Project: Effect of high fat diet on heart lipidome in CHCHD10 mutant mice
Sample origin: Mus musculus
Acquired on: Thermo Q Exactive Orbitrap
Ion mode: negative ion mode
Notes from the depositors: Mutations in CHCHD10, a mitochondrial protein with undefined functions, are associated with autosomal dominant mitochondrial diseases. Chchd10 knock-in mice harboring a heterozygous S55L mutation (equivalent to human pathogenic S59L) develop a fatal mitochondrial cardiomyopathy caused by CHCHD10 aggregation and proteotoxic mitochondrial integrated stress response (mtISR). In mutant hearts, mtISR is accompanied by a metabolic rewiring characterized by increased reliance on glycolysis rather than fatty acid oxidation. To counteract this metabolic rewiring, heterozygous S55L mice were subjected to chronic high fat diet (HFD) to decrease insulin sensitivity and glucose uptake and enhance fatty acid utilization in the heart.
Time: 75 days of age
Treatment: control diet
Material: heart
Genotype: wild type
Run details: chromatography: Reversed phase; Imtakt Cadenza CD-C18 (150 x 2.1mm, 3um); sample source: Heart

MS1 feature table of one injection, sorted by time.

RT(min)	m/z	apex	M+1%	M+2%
14.60	924.5764	2.6e5	61	23
14.60	913.4574	6.7e4	-	-
14.60	964.4548	6.6e4	-	-
14.60	890.4487	6.3e4	-	-
14.62	909.5513	3.8e5	53	21
14.62	977.5389	5.4e4	55	-
14.66	446.3762	6.6e4	-	-
14.70	853.5343	7.8e4	58	-
14.70	804.4808	4.6e4	62	-
14.72	693.4711	7.9e4	52	-
14.72	972.5216	5.5e4	60	-
14.72	963.4759	4.9e4	67	-
14.74	901.5073	4.3e5	54	-
14.74	782.4981	3.3e5	48	13
14.74	918.4969	1.6e5	44	30
14.74	969.4910	1.1e5	51	18
14.74	891.4788	5.7e4	48	-
14.74	917.4863	5.1e4	-	-
14.76	904.5337	1.4e5	63	-
14.76	986.4808	5.5e4	-	-
14.77	968.5634	1.4e5	69	17
14.77	832.5508	1.1e5	-	-
14.77	748.5137	8.9e4	39	-
14.77	1004.1873	5.1e4	66	-
14.81	980.5179	2.1e5	73	-
14.81	1054.5232	1.8e5	60	-
14.81	998.4883	8.8e4	82	-
14.81	1038.5017	6.3e4	-	-
14.81	993.4951	6.2e4	-	-
14.81	1122.5111	5.5e4	-	-
14.83	1002.5082	1.2e5	-	-
14.83	976.5056	1.1e5	51	39
14.83	917.5680	7.4e4	-	-
14.85	935.5369	4.1e5	48	17
14.85	908.5181	2.2e5	41	43
14.85	902.5292	1.7e5	66	-
14.85	1003.5239	1.7e5	64	-
14.85	1048.5051	1.3e5	63	-
14.85	964.5395	1.1e5	-	-
14.85	1116.4925	7.6e4	58	-
14.85	695.4655	7.0e4	42	-
14.85	1070.4966	5.4e4	-	-
14.87	934.5212	2.1e5	-	-
14.87	790.5397	1.7e5	46	-
14.87	970.5197	9.4e4	62	-
14.87	1071.5109	9.1e4	-	-
14.87	212.6424	7.4e4	-	-
14.87	1066.4772	7.3e4	-	-
14.87	1065.4921	7.1e4	-	-
14.87	898.4852	4.6e4	-	-
14.89	995.5059	1.2e5	66	56
14.89	1037.4907	6.7e4	-	-
14.89	982.5246	5.8e4	-	-
14.89	1000.4916	5.4e4	-	-
14.91	991.6391	4.8e4	-	-
14.93	927.5219	4.1e5	54	17
14.93	944.5103	1.3e5	45	-
14.93	1063.4919	4.6e4	-	-
14.95	863.5637	2.3e5	44	-
14.95	895.5343	1.5e5	51	-
14.95	989.4923	6.5e4	-	-
14.97	719.4871	2.5e5	50	14
14.97	944.5622	2.2e5	45	-
14.97	930.5465	7.9e4	33	-
14.97	1012.5500	5.3e4	-	-
14.99	893.5670	9.5e4	58	-
14.99	347.0396	7.5e4	-	-
14.99	866.5460	6.6e4	-	-
15.01	1592.0679	2.2e5	107	55
15.01	808.5496	1.4e5	46	-
15.01	892.5300	1.1e5	-	-
15.01	1001.4405	7.7e4	-	-
15.01	473.2817	6.4e4	-	-
15.03	862.5611	4.5e5	-	-
15.03	849.5043	3.3e5	-	-
15.03	938.4573	1.4e5	-	-
15.03	912.4531	1.3e5	65	-
15.03	974.4498	1.2e5	-	-
15.03	934.4373	1.2e5	63	-
15.03	973.4412	1.0e5	-	-
15.03	837.4916	9.6e4	38	-
15.03	887.4611	8.8e4	56	-
15.03	710.4770	6.0e4	-	-
15.03	1542.0514	6.0e4	113	-
15.03	995.5731	5.1e4	-	-
15.03	651.9505	5.1e4	-	-
15.03	1558.0188	4.8e4	-	-
15.05	872.4894	5.2e5	34	-
15.05	916.4655	4.0e5	47	22
15.05	884.4842	3.2e5	49	-
15.05	870.4691	3.1e5	-	-
15.05	1596.0012	2.8e5	81	49
15.05	991.4774	1.3e5	53	-
15.05	931.4373	9.7e4	-	-
15.05	326.1873	7.3e4	-	-
15.05	973.5918	7.3e4	52	-
15.05	968.4750	6.6e4	-	-
15.05	1053.4449	6.4e4	-	-
15.05	1045.4222	5.4e4	-	-
15.05	785.9209	4.5e4	-	-
15.05	886.4329	4.5e4	-	-
15.07	526.4473	4.2e5	42	13
15.07	1007.4584	1.1e5	-	-
15.07	786.4110	8.2e4	-	-
15.07	933.4536	7.1e4	-	-
15.07	1006.4426	6.3e4	-	-
15.07	869.5320	6.0e4	-	-
15.07	1566.0528	5.9e4	92	-
15.07	1041.4270	5.7e4	-	-
15.09	844.4663	3.5e5	57	-
15.09	984.4532	1.9e5	68	21
15.09	906.4667	1.3e5	69	-
15.09	900.4893	1.0e5	64	-
15.09	1046.4248	6.0e4	-	-
15.09	1000.4305	5.5e4	-	-
15.09	975.4486	4.7e4	-	-
15.09	772.5131	4.6e4	-	-
15.09	1059.4652	4.5e4	-	-
15.10	543.4377	3.8e5	55	12
15.10	939.4725	3.0e5	40	-
15.10	516.4183	1.5e5	48	27
15.10	764.5237	1.2e5	46	-
15.10	758.4976	9.1e4	42	-
15.10	936.4368	8.0e4	41	-
15.10	650.9488	8.0e4	-	-
15.10	778.5031	7.6e4	-	-
15.10	1002.4256	7.5e4	60	52
15.10	932.4408	7.2e4	-	-
15.10	886.4870	6.5e4	-	-
15.10	929.4414	6.4e4	58	-
15.10	1475.0591	6.0e4	-	-
15.10	803.5522	4.7e4	-	-
15.10	602.8913	4.5e4	-	-
15.12	990.4687	2.1e5	-	-
15.12	832.5133	2.0e5	-	-
15.12	868.5316	9.6e4	-	-
15.12	812.4851	8.6e4	-	-
15.12	765.5769	8.5e4	50	-
15.12	1052.4402	7.8e4	-	-
15.12	1008.4634	5.8e4	-	-
15.12	955.4467	5.6e4	-	-
15.12	265.1475	5.4e4	-	-
15.12	297.2431	4.7e4	-	-
15.14	956.4610	6.8e4	53	-
15.14	750.5392	6.6e4	-	-
15.14	1058.4569	6.2e4	-	-
15.14	594.4343	5.3e4	55	-
15.18	795.5179	2.8e5	47	17
15.20	804.4804	1.9e5	55	-
15.20	834.5658	1.2e5	50	-
15.20	1398.8108	8.8e4	77	41
15.20	863.5066	4.7e4	-	-
15.22	821.4725	7.8e4	48	-
15.24	812.5223	5.3e4	55	-
15.24	806.4977	5.1e4	-	-
15.28	900.5763	2.9e5	65	-
15.28	823.5496	9.9e4	-	-
15.28	1047.5094	5.7e4	-	-
15.28	946.5188	5.4e4	-	-
15.28	207.1426	5.2e4	-	-
15.28	767.5404	5.0e4	-	-
15.30	878.5310	9.5e4	-	-
15.30	979.5258	8.3e4	-	-
15.30	969.4912	8.2e4	56	-
15.30	901.5085	6.7e4	40	-
15.30	1568.0651	5.3e4	90	56
15.30	943.5474	4.9e4	-	-
15.32	913.5403	4.7e5	44	13
15.32	858.5651	3.1e5	49	-
15.32	816.5319	2.6e5	76	56
15.32	958.5205	2.4e5	39	20
15.32	911.5369	2.1e5	88	-
15.32	886.5169	1.7e5	48	39
15.32	784.5136	1.6e5	45	-
15.32	820.5129	1.6e5	-	-
15.32	981.5262	1.5e5	47	-
15.32	1032.5257	1.5e5	32	-
15.32	956.5160	1.3e5	50	-
15.32	910.5185	1.0e5	-	-
15.32	1026.5088	9.7e4	49	29
15.32	1030.5229	8.4e4	71	-
15.32	1094.4964	6.4e4	-	-
15.34	964.5379	4.4e5	42	17
15.34	962.5352	2.8e5	55	-
15.34	948.5235	1.0e5	53	20
15.34	954.5070	8.3e4	54	-
15.34	1024.5054	7.3e4	68	-
15.34	1048.5031	5.9e4	-	-
15.34	1100.5124	5.5e4	-	-
15.34	1042.4835	4.5e4	88	-
15.36	927.5236	1.2e5	88	44
15.36	971.4958	6.7e4	71	80
15.36	1049.5135	6.6e4	43	-
15.36	978.5074	6.1e4	-	-
15.36	1065.9935	5.9e4	-	-
15.36	995.4637	5.1e4	-	-
15.38	790.5393	1.7e5	51	15
15.38	828.4807	1.7e5	49	-
15.38	980.5160	1.4e5	-	-
15.38	819.5344	5.9e4	-	-
15.38	299.9187	4.9e4	-	-
15.38	879.5352	4.7e4	-	-
15.40	766.5374	1.1e5	-	-
15.40	804.5185	4.9e4	-	-
15.40	926.5442	4.8e4	-	-
15.40	1022.4959	4.5e4	-	-
15.42	812.5472	3.9e5	46	13
15.42	1575.0707	9.1e4	84	-
15.42	248.9216	7.1e4	-	-
15.42	880.5346	6.2e4	-	-
15.44	886.4321	5.1e4	-	-
15.46	836.5222	1.9e5	55	-
15.46	847.5514	1.1e5	-	-
15.46	1527.0614	7.6e4	100	48
15.46	779.4864	6.4e4	-	-
15.46	805.5029	5.3e4	-	-
15.48	926.5916	2.6e5	56	18
15.48	909.5508	1.7e5	59	-
15.48	949.4646	1.3e5	37	-
15.48	1492.0114	1.3e5	75	36
15.48	865.4621	6.6e4	69	-
15.48	1577.0777	6.1e4	43	-
15.48	966.4535	6.0e4	-	-
15.48	808.5505	5.4e4	69	-
15.48	887.4303	4.9e4	79	-
15.48	1534.0210	4.6e4	-	-
15.48	686.4765	4.5e4	-	-
15.50	830.4811	5.2e5	41	12
15.50	881.4776	3.5e5	53	14
15.50	803.4616	1.6e5	47	34
15.50	875.4604	1.2e5	53	19
15.50	843.4776	1.0e5	-	-
15.50	943.4473	8.3e4	48	-
15.50	844.4223	5.9e4	77	-
15.50	1513.9909	5.5e4	86	-
15.52	898.4659	1.4e5	46	-
15.52	829.4625	9.3e4	-	-
15.52	897.4534	6.8e4	-	-
15.52	786.4731	6.0e4	-	-
15.54	763.5610	5.3e5	48	13
15.54	1195.7320	5.0e5	72	-
15.54	718.4820	4.2e5	34	-
15.54	953.5390	1.2e5	50	17
15.54	719.4636	9.0e4	58	-
15.54	871.4477	6.6e4	-	-
15.54	831.5464	5.4e4	-	-
15.54	916.4692	4.9e4	-	-
15.54	780.5513	4.7e4	52	-
15.56	1068.6693	4.8e4	80	-
15.57	1165.6898	1.3e5	71	-
15.57	1263.7175	9.7e4	93	-
15.57	792.5181	5.0e4	-	-
15.59	839.5064	1.8e5	36	15
15.59	939.5265	1.3e5	47	22
15.59	939.9938	5.6e4	-	-
15.61	748.4906	1.8e5	50	16
15.61	832.5489	1.5e5	60	-
15.61	897.5013	7.3e4	-	-
15.61	969.5653	6.1e4	-	-
15.61	907.4929	5.6e4	-	-
15.63	838.5609	3.1e5	54	18
15.63	1247.7240	2.5e5	63	24
15.63	860.5814	1.2e5	51	-
15.63	932.4985	6.6e4	-	-
15.63	906.5487	5.4e4	35	-
15.63	1007.5093	4.7e4	65	-
15.65	880.5108	2.1e5	49	21
15.65	1315.7109	5.9e4	84	-
15.65	312.1717	5.9e4	-	-
15.65	948.4979	5.7e4	67	-
15.65	379.2681	5.3e4	-	-
15.67	712.4926	2.7e5	43	14
15.67	931.4950	1.2e5	86	-
15.67	602.4824	9.5e4	35	-
15.67	866.5913	5.0e4	55	-
15.69	847.4861	2.5e5	51	-
15.69	837.4924	1.6e5	-	-
15.69	634.8812	8.4e4	-	-
15.69	820.4676	8.3e4	-	-
15.69	846.4699	7.5e4	-	-
15.69	894.4707	6.7e4	-	-
15.69	1539.0374	5.9e4	93	91
15.69	780.4823	5.1e4	-	-
15.69	1510.0960	5.0e4	-	-
15.71	843.5102	4.5e5	43	12
15.71	838.5190	3.9e5	49	-
15.71	821.5301	3.3e5	49	15
15.71	808.5140	2.4e5	55	-
15.71	898.4842	1.7e5	57	17
15.71	859.4866	8.8e4	-	-
15.71	1530.0694	7.7e4	93	38
15.71	1517.0538	6.8e4	113	80
15.71	895.4795	6.4e4	68	-
15.71	927.4723	5.0e4	-	-
15.71	925.5392	4.6e4	71	-
15.73	860.4978	2.0e5	46	-
15.73	911.4973	1.3e5	51	-
15.73	791.4978	1.1e5	44	-
15.73	905.4818	8.5e4	54	-
15.73	915.4735	7.5e4	-	-
15.73	825.5044	6.5e4	47	-
15.73	950.5835	6.5e4	63	-
15.73	803.5464	6.3e4	-	-
15.73	928.4866	6.2e4	51	-
15.73	1552.0501	5.8e4	62	-
15.73	960.4534	5.0e4	85	88
15.73	914.4573	4.6e4	-	-
15.75	902.5917	4.9e5	59	19
15.75	744.4982	4.6e5	-	-
15.75	811.4994	1.5e5	-	-
15.75	816.5194	9.6e4	-	-
15.75	1508.0900	9.5e4	90	-
15.75	892.4657	9.1e4	-	-
15.75	970.5758	7.4e4	69	-
15.75	851.5177	6.8e4	51	-
15.75	688.4591	4.8e4	-	-
15.75	821.4696	4.6e4	-	-
15.75	362.8750	4.5e4	-	-
15.79	842.4952	9.2e4	-	-
15.79	873.4984	8.3e4	-	-
15.79	753.6125	7.2e4	-	-
15.81	893.5663	4.8e5	44	-
15.81	866.5472	2.8e5	-	-
15.81	1012.5495	2.0e5	64	-
15.81	961.5519	1.7e5	55	-
15.81	1221.7465	1.6e5	76	32
15.81	820.5512	1.3e5	-	-
15.81	856.5090	1.2e5	-	-
15.81	1006.5325	9.2e4	-	-
15.81	960.5366	8.7e4	-	-
15.81	1585.1167	8.7e4	93	-
15.81	1029.5387	8.0e4	-	-
15.81	928.5446	6.7e4	54	-
15.81	1081.5470	5.1e4	-	-
15.81	795.5581	4.7e4	-	-
15.83	890.5541	1.9e5	60	-
15.83	924.5600	1.5e5	36	-
15.83	1003.5190	1.2e5	-	-
15.83	695.9944	8.8e4	-	-
15.83	880.5883	5.6e4	-	-
15.83	951.5190	5.5e4	-	-
15.83	831.5714	4.9e4	-	-
15.83	925.5066	4.5e4	-	-
15.85	935.5334	4.8e5	39	17
15.85	986.5349	4.8e5	57	-
15.85	869.5550	4.0e5	32	-
15.85	1559.1014	2.1e5	89	52
15.85	736.4926	2.0e5	54	-
15.85	806.5349	2.0e5	45	-
15.85	1048.5031	1.1e5	62	-
15.85	778.5688	1.0e5	63	-
15.85	810.5286	9.3e4	68	-
15.85	1054.5242	8.2e4	-	-
15.85	1056.5404	7.6e4	-	-
15.85	1581.0831	7.5e4	-	-
15.85	1568.0674	7.3e4	-	-
15.85	231.0866	5.5e4	-	-
15.87	908.5192	2.4e5	40	43
15.87	835.5328	1.7e5	26	-
15.87	965.5415	1.2e5	-	-
15.87	797.5346	1.1e5	-	-
15.87	1002.5503	1.1e5	-	-
15.87	1594.0851	8.6e4	88	-
15.87	608.2453	5.5e4	-	-
15.89	1205.7516	3.0e5	88	-
15.89	981.5224	2.8e5	25	-
15.89	903.5343	2.0e5	-	-
15.89	998.4897	1.6e5	60	51
15.93	991.6388	1.6e5	-	-
15.93	916.5720	1.0e5	-	-
15.93	212.3922	5.8e4	-	-
15.94	850.9133	2.2e5	-	-
15.94	212.7680	1.4e5	-	-
15.94	690.0051	8.2e4	-	-
15.96	934.5233	3.7e5	-	-
15.96	213.1442	5.6e4	-	-
15.98	852.2270	2.4e5	-	-
15.98	215.0096	2.1e5	-	-
15.98	1466.9711	1.9e5	-	-
16.00	212.8933	3.4e5	-	-
16.02	760.4928	2.3e5	-	-
16.02	212.5196	2.3e5	-	-
16.04	980.5162	4.9e5	-	-
16.10	902.5310	3.7e5	-	-
16.10	808.5366	2.3e5	-	-
16.10	998.4902	1.5e5	-	-
16.10	733.5027	1.4e5	-	-
16.12	755.5475	1.6e5	-	-
16.14	866.5459	5.1e5	-	-
16.14	774.5369	9.9e4	-	-
16.14	797.5339	8.9e4	-	-
16.14	1002.5476	8.2e4	-	-
16.16	859.5334	4.5e5	-	-
16.16	890.5545	1.2e5	-	-
16.16	1544.0681	8.8e4	-	-
16.17	249.9776	1.1e5	-	-
16.17	221.1541	8.0e4	-	-
16.17	235.9255	7.3e4	-	-
16.19	764.5159	1.6e5	-	-
16.19	695.4648	1.3e5	-	-
